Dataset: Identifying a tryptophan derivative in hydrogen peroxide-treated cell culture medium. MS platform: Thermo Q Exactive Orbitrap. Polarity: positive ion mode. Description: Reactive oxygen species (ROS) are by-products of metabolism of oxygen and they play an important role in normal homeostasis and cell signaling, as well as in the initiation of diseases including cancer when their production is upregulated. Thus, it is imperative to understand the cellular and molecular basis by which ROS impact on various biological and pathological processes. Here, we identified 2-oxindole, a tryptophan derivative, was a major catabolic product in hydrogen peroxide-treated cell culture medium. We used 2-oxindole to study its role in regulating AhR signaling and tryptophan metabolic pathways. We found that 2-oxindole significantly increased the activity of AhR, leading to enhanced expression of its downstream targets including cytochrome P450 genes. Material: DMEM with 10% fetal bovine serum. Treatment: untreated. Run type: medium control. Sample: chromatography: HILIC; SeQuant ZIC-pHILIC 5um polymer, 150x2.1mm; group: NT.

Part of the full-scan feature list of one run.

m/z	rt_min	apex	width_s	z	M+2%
520.508	2.53	8.5e4	7	-	-
194.084	2.53	8.0e4	17	-	-
446.304	2.53	7.5e4	12	-	-
586.540	2.53	7.1e4	10	-	-
363.487	2.53	6.4e4	13	-	-
686.571	2.53	5.5e4	5	-	-
405.523	2.53	4.8e4	9	-	-
750.542	2.55	4.2e5	21	1	-
362.180	2.55	3.7e5	197	-	-
820.619	2.55	3.3e5	20	1	-
663.452	2.55	3.2e5	14	1	-
389.252	2.55	2.6e5	18	3	-
540.425	2.55	1.8e5	12	-	-
758.604	2.55	1.8e5	25	1	-
800.616	2.55	1.7e5	17	1	-
704.557	2.55	1.3e5	22	-	-
760.968	2.55	8.6e4	6	-	-
782.603	2.55	7.7e4	10	-	-
510.487	2.55	7.3e4	17	-	-
862.630	2.55	5.9e4	6	-	-
313.273	2.55	5.5e4	13	-	-
700.527	2.55	4.7e4	7	-	-
720.553	2.58	3.7e5	18	1	-
702.212	2.58	3.7e5	13	-	-
768.553	2.58	3.3e5	24	1	29
638.336	2.58	2.3e5	14	1	-
776.230	2.58	2.1e5	13	-	-
363.236	2.58	1.7e5	13	-	-
568.492	2.58	1.4e5	11	-	-
706.572	2.58	1.4e5	16	-	-
766.536	2.58	1.3e5	25	1	-
334.729	2.58	1.3e5	22	-	-
292.191	2.58	1.1e5	15	-	-
740.521	2.58	1.1e5	20	-	-
740.558	2.58	1.0e5	14	-	-
824.650	2.58	9.7e4	10	-	-
797.587	2.58	8.6e4	9	1	-
487.296	2.58	8.5e4	13	-	-
483.645	2.58	8.0e4	10	3	-
568.456	2.58	7.9e4	13	-	-
383.217	2.58	6.7e4	21	-	-
437.409	2.62	4.7e5	17	1	-
742.573	2.62	4.5e5	24	1	-
820.641	2.62	4.0e5	25	1	38
628.194	2.62	3.9e5	15	1	32
832.583	2.62	3.8e5	20	1	-
818.604	2.62	3.8e5	18	1	-
351.242	2.62	3.7e5	17	3	-
744.554	2.62	3.5e5	25	1	-
794.625	2.62	3.4e5	25	1	-
703.213	2.62	2.7e5	13	1	-
811.666	2.62	2.0e5	16	1	-
748.526	2.62	1.9e5	21	1	-
334.478	2.62	1.9e5	16	2	-
540.461	2.62	1.9e5	15	-	-
730.573	2.62	1.8e5	23	1	-
682.361	2.62	1.7e5	12	1	-
777.231	2.62	1.7e5	11	-	-
436.341	2.62	1.7e5	10	-	-
728.558	2.62	1.6e5	22	-	-
496.377	2.62	1.6e5	15	-	-
753.561	2.62	1.6e5	17	-	-
526.360	2.62	1.6e5	13	-	-
692.521	2.62	1.5e5	26	1	-
445.635	2.62	1.4e5	15	-	-
754.573	2.62	1.4e5	25	-	-
778.573	2.62	1.3e5	13	-	-
766.594	2.62	1.3e5	20	1	-
816.588	2.62	1.3e5	13	-	-
780.632	2.62	1.3e5	18	-	-
764.557	2.62	1.2e5	18	-	-
357.214	2.62	1.1e5	7	-	-
801.654	2.62	1.1e5	10	-	-
804.551	2.62	1.0e5	15	-	-
461.409	2.62	1.0e5	8	-	-
714.541	2.62	1.0e5	13	-	-
780.588	2.62	9.9e4	16	-	-
532.354	2.62	9.8e4	11	-	-
427.263	2.62	9.6e4	10	-	-
518.368	2.62	9.0e4	11	-	-
851.250	2.62	8.9e4	9	-	-
758.220	2.62	8.1e4	11	-	-
760.197	2.62	7.9e4	13	-	-
860.614	2.62	7.6e4	9	-	-
400.243	2.62	7.4e4	141	-	-
506.252	2.65	4.1e5	19	1	-
83.050	2.65	3.7e5	14	-	-
690.542	2.65	3.6e5	24	1	-
294.860	2.65	3.5e5	15	3	-
441.787	2.65	3.1e5	17	2	-
520.367	2.65	3.1e5	15	1	-
303.522	2.65	3.0e5	18	-	-
94.920	2.65	2.9e5	15	-	-
754.537	2.65	2.7e5	26	-	-
489.226	2.65	2.7e5	15	1	-
554.175	2.65	2.2e5	17	1	-
393.296	2.65	1.9e5	15	-	-
792.610	2.65	1.7e5	28	-	-
386.326	2.65	1.7e5	17	-	-
790.574	2.65	1.6e5	15	-	-
